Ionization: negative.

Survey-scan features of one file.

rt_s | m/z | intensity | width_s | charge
10 | 363.703 | 4.3e1 | 5 | -
11 | 250.932 | 4.1e1 | 6 | -
11 | 310.771 | 3.7e1 | 8 | -
13 | 246.924 | 4.4e1 | 13 | -
19 | 366.707 | 3.2e1 | 19 | -
20 | 360.711 | 3.6e1 | 12 | -
22 | 363.713 | 4.1e1 | 12 | -
22 | 309.771 | 3.2e1 | 10 | -
22 | 366.716 | 3.2e1 | 9 | -
27 | 303.773 | 5.6e1 | 24 | -
30 | 246.928 | 4.5e1 | 19 | -
32 | 300.781 | 4.8e1 | 24 | -
33 | 250.931 | 5.4e1 | 24 | -
33 | 299.776 | 3.0e1 | 11 | -
34 | 448.672 | 3.2e1 | 7 | -
35 | 362.711 | 4.5e1 | 7 | -
35 | 364.715 | 4.3e1 | 8 | -
37 | 362.707 | 3.6e1 | 9 | -
42 | 190.880 | 3.6e1 | 7 | -
43 | 288.922 | 9.8e2 | 5 | -
43 | 272.946 | 9.0e2 | 4 | -
43 | 304.901 | 7.5e2 | 5 | -
43 | 418.878 | 6.6e2 | 4 | 1
43 | 174.946 | 4.5e2 | 6 | -
43 | 434.855 | 4.2e2 | 4 | -
43 | 273.950 | 3.7e2 | 4 | -
43 | 404.903 | 2.7e2 | 4 | -
43 | 289.929 | 2.6e2 | 4 | -
43 | 328.916 | 1.8e2 | 4 | -
43 | 214.940 | 1.2e2 | 5 | -
43 | 114.983 | 7.5e1 | 5 | -
43 | 278.904 | 5.7e1 | 4 | -
43 | 118.961 | 5.4e1 | 4 | -
43 | 318.897 | 5.1e1 | 4 | -
45 | 158.970 | 4.0e2 | 6 | -
47 | 464.788 | 5.5e2 | 3 | -
50 | 333.046 | 4.0e2 | 5 | -
51 | 517.124 | 6.2e1 | 4 | -
51 | 128.030 | 5.6e1 | 3 | -
52 | 565.027 | 3.3e2 | 8 | -
